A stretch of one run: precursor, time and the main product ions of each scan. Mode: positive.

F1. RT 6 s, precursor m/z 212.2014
m/z (Th):
57.9314; 123.1476; 127.0876; 153.2019; 166.1482; 184.1764; 194.2348; 207.1479
norm. int.:
41; 46; 165; 999; 53; 97; 310; 139

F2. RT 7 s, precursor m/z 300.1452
m/z (Th):
81.0969; 168.1743; 204.1804; 212.2107; 227.0411; 240.2589; 241.0705; 242.1785; 243.0818; 259.1984; 263.9676; 268.0977; 269.9576; 270.7549; 274.1962; 283.2845; 284.2592
norm. int.:
43; 139; 92; 57; 76; 510; 203; 70; 204; 50; 41; 34; 54; 243; 93; 999; 123

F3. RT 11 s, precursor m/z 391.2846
m/z (Th):
114.1521; 149.0952; 150.0710; 167.0554; 168.1294; 234.0998; 250.9138; 260.9726; 262.1971; 278.0492; 279.1400; 280.2419; 290.8544; 307.0489; 307.9816; 310.0793; 311.0497; 321.0325; 322.0192; 328.9266; 330.2560; 331.3479; 332.1422; 333.0353; 334.7036; 348.1905; 348.9586; 351.0256; 357.0293; 363.8729; 369.1811; 374.2826; 375.0312; 376.1563; 379.6602; 384.2164
norm. int.:
284; 455; 375; 61; 221; 158; 90; 181; 131; 69; 642; 530; 62; 314; 139; 122; 999; 148; 77; 486; 148; 120; 572; 345; 464; 177; 76; 589; 139; 125; 227; 200; 222; 122; 110; 134

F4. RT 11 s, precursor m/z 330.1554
m/z (Th):
97.1264; 128.9535; 132.1128; 142.9343; 145.1042; 164.9303; 173.1697; 186.0582; 234.9159; 258.0970; 277.2158; 330.1552
norm. int.:
9; 191; 9; 9; 80; 17; 10; 130; 11; 14; 13; 999

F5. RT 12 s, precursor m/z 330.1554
m/z (Th):
108.0074; 112.1380; 128.9234; 130.0194; 145.1856; 174.9837; 176.9428; 186.0354; 187.0978; 202.9589; 207.1410; 210.0322; 213.2661; 229.0964; 234.7914; 241.2648; 244.3043; 244.9981; 248.0445; 251.9932; 253.0126; 253.8958; 256.2534; 257.1989; 270.1096; 272.2429; 273.0502; 276.2787; 277.1040; 283.1561; 284.1349; 288.3070; 294.3102; 295.2034; 312.2918; 313.1429
norm. int.:
33; 44; 187; 47; 102; 41; 56; 95; 76; 79; 212; 65; 35; 76; 30; 33; 57; 662; 181; 218; 274; 71; 102; 42; 115; 329; 150; 53; 104; 79; 30; 64; 999; 91; 194; 401

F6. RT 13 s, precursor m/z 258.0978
m/z (Th):
81.0765; 107.0349; 137.0682; 142.0992; 153.0452; 158.0926; 181.2021; 190.9142; 197.9276; 199.2214; 200.0703; 201.0109; 203.2584; 214.1593; 215.1026; 216.1447; 219.0158; 234.9678; 240.2572; 242.1421; 250.0103; 254.1628
norm. int.:
68; 73; 93; 114; 103; 38; 99; 47; 176; 164; 427; 99; 68; 181; 48; 189; 72; 94; 999; 95; 94; 91

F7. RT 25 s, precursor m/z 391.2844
m/z (Th):
113.1330; 114.0171; 129.0118; 149.0620; 150.0581; 152.0347; 167.0948; 222.9364; 257.0827; 262.1326; 279.2766; 280.2221; 294.2733; 294.9721; 307.0285; 308.7793; 309.8231; 310.8625; 318.2037; 323.9411; 328.9250; 330.3420; 332.1660; 332.9824; 334.8492; 336.1475; 347.3170; 348.0685; 349.0987; 351.0871; 353.7579; 361.1541; 364.2968; 374.1754; 375.1811; 384.2824
norm. int.:
207; 92; 86; 999; 549; 195; 159; 62; 140; 351; 959; 789; 71; 84; 344; 60; 87; 605; 231; 99; 468; 103; 70; 507; 459; 101; 195; 178; 215; 190; 58; 62; 75; 261; 185; 171

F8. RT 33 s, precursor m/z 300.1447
m/z (Th):
139.1491; 152.0556; 169.0274; 189.1460; 214.9522; 228.9675; 242.2198; 243.0394; 244.9435; 254.2870; 257.2337; 257.8744; 273.0964; 273.9674; 282.1800; 283.0592
norm. int.:
36; 54; 189; 156; 101; 197; 209; 158; 149; 95; 99; 158; 112; 36; 427; 999

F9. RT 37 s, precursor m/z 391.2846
m/z (Th):
71.0907; 98.9643; 113.1067; 114.1140; 149.0556; 149.9190; 167.0511; 168.0441; 230.9870; 238.2523; 253.1813; 262.0668; 271.0662; 277.7729; 279.2444; 280.2084; 293.0046; 306.9691; 307.8925; 310.9660; 328.8929; 331.8734; 332.9054; 334.0650; 334.9620; 336.8396; 348.0222; 349.0227; 350.0584; 351.1201; 352.0876; 356.2620; 364.2018; 374.0435; 375.0011; 385.0277
norm. int.:
80; 110; 144; 74; 999; 997; 173; 110; 109; 140; 260; 51; 74; 51; 903; 997; 89; 150; 122; 652; 356; 246; 249; 139; 303; 73; 74; 237; 58; 260; 71; 127; 133; 863; 287; 98

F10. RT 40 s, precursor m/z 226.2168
m/z (Th):
112.0909; 128.9365; 150.1453; 154.0083; 164.1888; 180.0567; 191.2011; 193.1629; 193.7847; 198.2473
norm. int.:
513; 343; 999; 225; 774; 651; 237; 318; 397; 436

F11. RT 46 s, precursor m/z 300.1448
m/z (Th):
129.0813; 149.1660; 165.0481; 174.1500; 203.0788; 210.0797; 215.2315; 215.9642; 237.2408; 241.0007; 242.1631; 254.2622; 265.1743; 268.1776; 272.9748; 282.1616; 283.1882; 283.9109
norm. int.:
32; 28; 18; 64; 79; 42; 28; 36; 49; 57; 100; 67; 22; 142; 35; 326; 999; 48

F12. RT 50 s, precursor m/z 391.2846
m/z (Th):
148.9872; 167.1079; 257.9331; 260.9017; 262.2788; 279.3258; 280.1339; 291.1047; 293.8647; 302.9657; 304.8920; 306.9060; 307.8485; 309.8939; 310.8970; 315.8734; 318.2095; 328.8694; 331.0393; 332.0404; 332.9778; 334.0566; 334.9245; 346.3035; 347.2879; 347.9603; 349.1571; 350.2347; 353.7854; 361.2762; 366.8855; 369.0341; 374.1775; 375.1285; 383.0610; 384.1563
norm. int.:
999; 187; 54; 167; 269; 466; 791; 93; 84; 92; 57; 147; 254; 51; 251; 61; 104; 293; 51; 206; 237; 217; 326; 59; 76; 130; 161; 107; 77; 77; 87; 248; 288; 259; 71; 178

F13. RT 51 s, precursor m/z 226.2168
m/z (Th):
123.1309; 128.9274; 138.1283; 140.0164; 142.1115; 150.1320; 167.0789; 170.1796; 184.0648; 191.1924; 193.2100; 199.1822; 208.0120
norm. int.:
291; 170; 159; 332; 52; 155; 999; 191; 111; 35; 121; 51; 383

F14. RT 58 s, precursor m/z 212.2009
m/z (Th):
102.0906; 114.0085; 122.0088; 153.0108; 154.0585; 167.1421; 170.2140; 184.2034; 184.9010; 194.0736
norm. int.:
36; 46; 149; 999; 309; 65; 61; 199; 55; 704

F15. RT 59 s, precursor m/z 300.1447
m/z (Th):
114.1109; 128.9987; 205.2638; 212.0789; 218.1946; 219.0827; 228.1677; 241.2515; 247.1709; 253.0876; 259.0058; 265.1921; 279.2980; 282.2547; 283.1244
norm. int.:
57; 91; 112; 91; 142; 246; 134; 86; 195; 125; 519; 181; 74; 136; 999

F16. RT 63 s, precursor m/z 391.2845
m/z (Th):
113.1465; 114.1326; 149.0474; 150.0772; 166.9729; 192.0979; 218.2184; 256.0576; 260.9149; 262.2970; 275.0880; 279.3049; 280.1317; 292.0160; 307.0219; 307.9203; 309.9181; 310.9117; 315.3085; 323.9334; 328.0963; 331.3759; 332.0193; 333.0432; 334.0699; 334.9244; 336.1196; 337.0958; 348.0251; 351.2671; 351.8836; 363.2203; 369.1430; 374.2529; 375.2774; 384.4396
norm. int.:
698; 235; 997; 999; 320; 91; 206; 142; 152; 125; 169; 563; 585; 101; 635; 150; 162; 456; 78; 339; 178; 248; 148; 345; 597; 781; 97; 92; 144; 213; 213; 187; 243; 711; 447; 639

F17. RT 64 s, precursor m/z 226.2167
m/z (Th):
124.1475; 129.0680; 136.0984; 138.1794; 140.1478; 141.1567; 145.0193; 156.0945; 167.1609; 168.2021; 181.2240; 182.1678; 184.0770; 184.9330; 192.0921; 198.1961; 209.0457
norm. int.:
40; 60; 65; 177; 63; 217; 64; 89; 999; 89; 59; 60; 345; 269; 229; 179; 194

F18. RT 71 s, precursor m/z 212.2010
m/z (Th):
127.0997; 136.0961; 140.1640; 141.1166; 151.0658; 152.1794; 153.1792; 154.0047; 169.0235; 194.2209; 195.2194
norm. int.:
57; 61; 279; 364; 60; 64; 999; 229; 58; 469; 96

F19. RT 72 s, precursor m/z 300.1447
m/z (Th):
180.1318; 199.2173; 203.1778; 204.1517; 213.1327; 219.1151; 239.8934; 240.8970; 242.0612; 242.9748; 244.1144; 245.1588; 255.3028; 258.1597; 259.3269; 259.9565; 263.9620; 265.0544; 266.2481; 268.9727; 283.2572
norm. int.:
80; 59; 137; 57; 82; 152; 59; 58; 336; 170; 99; 41; 57; 150; 28; 44; 129; 120; 79; 64; 999

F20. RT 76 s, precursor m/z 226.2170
m/z (Th):
72.1638; 86.2030; 88.1129; 100.3838; 141.1891; 145.2232; 154.2234; 155.1480; 167.2249; 168.2631; 180.3569; 183.6070; 184.4972; 186.3511; 190.0953; 194.3357; 208.2933; 209.3672; 210.2805
norm. int.:
476; 324; 63; 150; 270; 70; 487; 208; 916; 188; 159; 184; 100; 283; 93; 190; 999; 637; 63

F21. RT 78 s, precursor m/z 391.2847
m/z (Th):
149.1009; 150.0530; 168.1668; 175.1765; 202.1282; 220.8195; 229.1379; 253.1464; 279.3408; 280.2928; 287.8926; 291.0520; 293.9684; 294.9561; 306.1844; 307.0594; 308.9617; 310.9005; 318.2875; 327.9382; 328.9023; 330.1715; 331.7978; 333.0589; 334.2718; 335.0591; 343.3438; 351.1323; 352.9577; 357.2783; 365.9796; 369.2202; 373.0376; 374.1077; 375.0140; 383.1815
norm. int.:
578; 195; 102; 48; 87; 83; 51; 57; 435; 550; 57; 70; 84; 90; 56; 251; 146; 999; 91; 50; 205; 156; 176; 230; 106; 283; 49; 248; 129; 87; 71; 292; 63; 769; 305; 103

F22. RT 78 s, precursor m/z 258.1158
m/z (Th):
128.9542; 142.1586; 158.0062; 186.0580; 198.9017; 216.9128; 258.1142
norm. int.:
9; 9; 6; 17; 20; 11; 999

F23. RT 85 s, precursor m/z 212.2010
m/z (Th):
99.1105; 112.9244; 124.0611; 127.0991; 136.1307; 141.1704; 149.1176; 150.1079; 151.9798; 153.1015; 154.1771; 161.9327; 166.0441; 170.0728; 180.1034; 195.1281
norm. int.:
17; 24; 16; 23; 23; 169; 28; 17; 43; 999; 136; 17; 11; 12; 124; 146

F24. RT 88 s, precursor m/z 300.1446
m/z (Th):
72.0876; 120.1018; 144.9499; 155.9410; 162.1888; 170.2003; 192.8496; 204.9981; 218.9632; 219.9580; 226.2082; 241.1493; 242.0146; 243.1359; 244.1330; 245.0536; 253.2055; 254.0583; 255.1282; 258.9645; 263.1198; 264.0504; 276.8750; 282.0570; 283.1563
norm. int.:
87; 56; 122; 82; 49; 70; 55; 30; 115; 77; 123; 343; 177; 98; 93; 74; 103; 151; 188; 127; 167; 154; 66; 999; 762

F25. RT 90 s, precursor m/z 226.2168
m/z (Th):
55.0731; 111.1235; 122.1185; 123.1494; 137.1424; 138.0077; 141.1701; 152.1375; 154.1145; 171.0363; 181.1487; 194.2036; 198.1317; 208.0513; 209.0010
norm. int.:
28; 28; 70; 64; 50; 110; 103; 198; 48; 104; 107; 83; 48; 999; 533

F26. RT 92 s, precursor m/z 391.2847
m/z (Th):
113.1311; 114.0918; 134.0842; 148.9529; 150.0361; 152.1186; 167.0901; 167.9799; 212.0081; 216.0826; 223.1746; 261.2293; 262.1127; 276.1088; 276.8895; 279.1493; 280.1358; 291.1004; 305.1653; 306.9195; 310.9471; 328.7487; 330.2654; 331.3522; 331.9920; 332.9928; 333.8167; 335.0208; 347.9155; 349.0417; 355.9348; 364.9703; 369.0692; 374.1201; 374.9380; 382.7156
norm. int.:
662; 109; 83; 918; 233; 94; 382; 148; 139; 79; 85; 86; 521; 376; 117; 350; 999; 90; 149; 329; 883; 150; 288; 123; 243; 224; 170; 229; 146; 127; 97; 126; 89; 813; 482; 186

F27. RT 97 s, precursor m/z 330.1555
m/z (Th):
128.9536; 145.1045; 178.0016; 184.8883; 186.0585; 244.8713; 244.9332; 330.1553
norm. int.:
134; 36; 8; 10; 58; 23; 37; 999

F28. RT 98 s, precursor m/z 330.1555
m/z (Th):
128.9159; 145.1737; 164.8927; 185.9945; 187.0241; 201.0598; 227.9160; 244.9130; 246.0128; 248.0559; 249.0389; 251.1076; 252.0430; 259.0089; 261.3303; 269.2486; 270.2549; 272.0746; 273.1452; 276.0371; 287.1231; 289.2154; 294.3515; 295.1853; 302.3125; 309.8606; 312.0526; 312.8597; 318.0060
norm. int.:
58; 90; 70; 72; 41; 97; 114; 742; 146; 230; 219; 43; 218; 165; 49; 231; 299; 526; 37; 91; 74; 143; 999; 241; 80; 87; 454; 323; 94

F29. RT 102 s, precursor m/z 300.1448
m/z (Th):
194.1218; 240.1497; 241.2304; 270.0807; 273.2701; 282.2239; 283.1561
norm. int.:
39; 368; 529; 37; 120; 999; 404

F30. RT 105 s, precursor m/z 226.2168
m/z (Th):
58.9792; 101.0579; 127.1282; 129.0142; 139.0574; 139.9978; 141.1641; 141.9893; 145.0096; 166.1398; 167.1462; 181.1126; 181.9407; 192.1290; 193.1035; 197.0815; 203.0595; 208.1275; 209.2102
norm. int.:
60; 66; 60; 118; 40; 59; 97; 83; 199; 301; 738; 145; 31; 39; 175; 156; 50; 999; 165

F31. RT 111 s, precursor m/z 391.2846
m/z (Th):
113.1481; 149.0086; 150.0818; 167.0985; 178.2191; 182.1913; 278.1099; 279.1711; 280.2538; 290.8807; 293.2618; 298.1736; 306.6742; 307.9928; 309.1899; 310.9025; 313.2610; 316.0711; 319.2147; 320.2528; 328.6906; 330.3718; 332.0352; 332.9942; 333.7984; 334.8686; 347.1317; 348.1151; 349.1271; 350.1250; 350.9855; 358.3714; 364.3855; 369.1440; 374.1693; 375.0752
norm. int.:
427; 999; 225; 111; 84; 68; 64; 827; 662; 133; 91; 98; 284; 134; 85; 697; 88; 197; 103; 89; 398; 123; 460; 355; 298; 57; 56; 89; 297; 81; 559; 151; 67; 118; 460; 427

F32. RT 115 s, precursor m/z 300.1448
m/z (Th):
129.0890; 144.9349; 169.0915; 184.9044; 193.1183; 200.1491; 205.1088; 215.0486; 218.8897; 223.1452; 226.0302; 240.0693; 240.9832; 256.1680; 257.1131; 259.0926; 265.3096; 273.0355; 282.2267; 283.1694; 284.2732
norm. int.:
83; 91; 147; 287; 113; 82; 67; 175; 350; 92; 66; 352; 167; 145; 44; 242; 95; 99; 614; 999; 207

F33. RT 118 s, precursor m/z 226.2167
m/z (Th):
86.0797; 86.9929; 88.0944; 101.0976; 129.0013; 138.1182; 145.1493; 146.0827; 149.1583; 167.1996; 176.0579; 182.1815; 193.2157; 194.2446; 198.1667; 208.2051; 209.1977
norm. int.:
313; 36; 184; 70; 188; 211; 89; 36; 143; 999; 150; 195; 53; 267; 99; 884; 306

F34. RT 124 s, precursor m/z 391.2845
m/z (Th):
72.0938; 113.0810; 121.0826; 149.0821; 168.1235; 191.2009; 238.8947; 255.2622; 262.1893; 273.1351; 279.3380; 280.1365; 286.1774; 290.9923; 296.1440; 303.3453; 307.0397; 310.9529; 319.9255; 321.9594; 328.9366; 330.2297; 332.2370; 333.0959; 333.8688; 334.7932; 348.1110; 350.1059; 350.8755; 356.7050; 357.3274; 358.1499; 369.2617; 374.1996; 375.0660; 384.3228
norm. int.:
69; 67; 29; 999; 365; 72; 27; 123; 74; 48; 281; 996; 41; 78; 117; 95; 70; 499; 37; 87; 413; 104; 226; 728; 156; 257; 350; 68; 60; 248; 25; 21; 148; 713; 797; 77

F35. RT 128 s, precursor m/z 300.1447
m/z (Th):
104.9306; 137.1470; 152.1862; 157.1607; 159.1648; 171.0372; 186.1801; 187.0180; 198.0805; 199.0799; 200.1683; 206.8885; 213.1750; 219.0929; 238.1003; 240.2750; 241.0209; 242.2824; 255.2408; 256.9927; 258.1768; 258.9621; 282.3345; 283.1802
norm. int.:
191; 117; 221; 136; 51; 47; 111; 337; 129; 123; 99; 106; 104; 228; 64; 96; 33; 96; 90; 119; 303; 154; 999; 295

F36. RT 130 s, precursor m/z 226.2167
m/z (Th):
72.0386; 127.1048; 136.0943; 140.1711; 141.1499; 148.9474; 169.1346; 170.1836; 190.1977; 195.0940; 199.1053; 208.1856; 209.2428
norm. int.:
184; 104; 28; 544; 205; 89; 49; 89; 206; 63; 62; 999; 649

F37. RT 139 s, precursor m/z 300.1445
m/z (Th):
95.1174; 118.0635; 162.1054; 171.1223; 193.9643; 195.1793; 199.1789; 200.1850; 210.1133; 236.2483; 238.1523; 241.0512; 243.1022; 246.1251; 255.1198; 257.3159; 258.2333; 262.9128; 269.1324; 272.0100; 273.0778; 282.1926; 283.2306
norm. int.:
26; 13; 10; 28; 68; 30; 11; 43; 30; 11; 10; 50; 20; 10; 73; 22; 16; 19; 36; 20; 23; 296; 999

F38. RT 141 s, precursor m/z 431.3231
m/z (Th):
98.9840; 104.8595; 133.0846; 148.0225; 155.1070; 164.9277; 171.1493; 172.1320; 195.0058; 208.9529; 210.9500; 226.9955; 261.0749; 284.8361; 315.2765; 320.9211; 323.2333; 341.2431; 343.0098; 371.1622; 373.1544
norm. int.:
999; 37; 61; 36; 45; 60; 139; 49; 64; 354; 208; 128; 38; 50; 46; 85; 70; 225; 60; 408; 64

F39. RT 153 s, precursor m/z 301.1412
m/z (Th):
85.0958; 112.9792; 119.0968; 123.0704; 124.0668; 140.1650; 144.9379; 146.1319; 169.0217; 173.0473; 176.9322; 179.0561; 187.1223; 190.0784; 201.0916; 203.1889; 217.2664; 219.1335; 235.0018; 241.1350; 245.1776; 247.1729; 251.1796; 255.1842; 257.0379; 259.1938; 265.2127; 269.0847; 273.1702; 283.2072; 284.1469; 285.0513
norm. int.:
80; 45; 109; 33; 83; 33; 44; 67; 58; 54; 70; 50; 263; 71; 51; 56; 105; 264; 175; 190; 72; 22; 65; 178; 50; 40; 210; 59; 69; 999; 738; 34

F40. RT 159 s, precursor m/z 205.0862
m/z (Th):
63.0636; 105.0780; 122.8777; 130.8732; 135.1649; 145.0225; 149.0996; 149.8710; 188.2041
norm. int.:
25; 28; 27; 47; 114; 32; 999; 63; 100

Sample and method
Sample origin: Homo sapiens
MS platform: LTQ Orbitrap Velos
Study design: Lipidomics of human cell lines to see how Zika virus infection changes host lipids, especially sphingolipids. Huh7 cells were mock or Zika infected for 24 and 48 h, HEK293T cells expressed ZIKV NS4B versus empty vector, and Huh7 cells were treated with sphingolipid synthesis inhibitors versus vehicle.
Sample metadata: time: 48 h post infection; strain: Huh7 cell line; material: cultured cells (lipid extract); treatment: Zika virus infection; method: positive ion mode lipidomics, LC-MS/MS
Study: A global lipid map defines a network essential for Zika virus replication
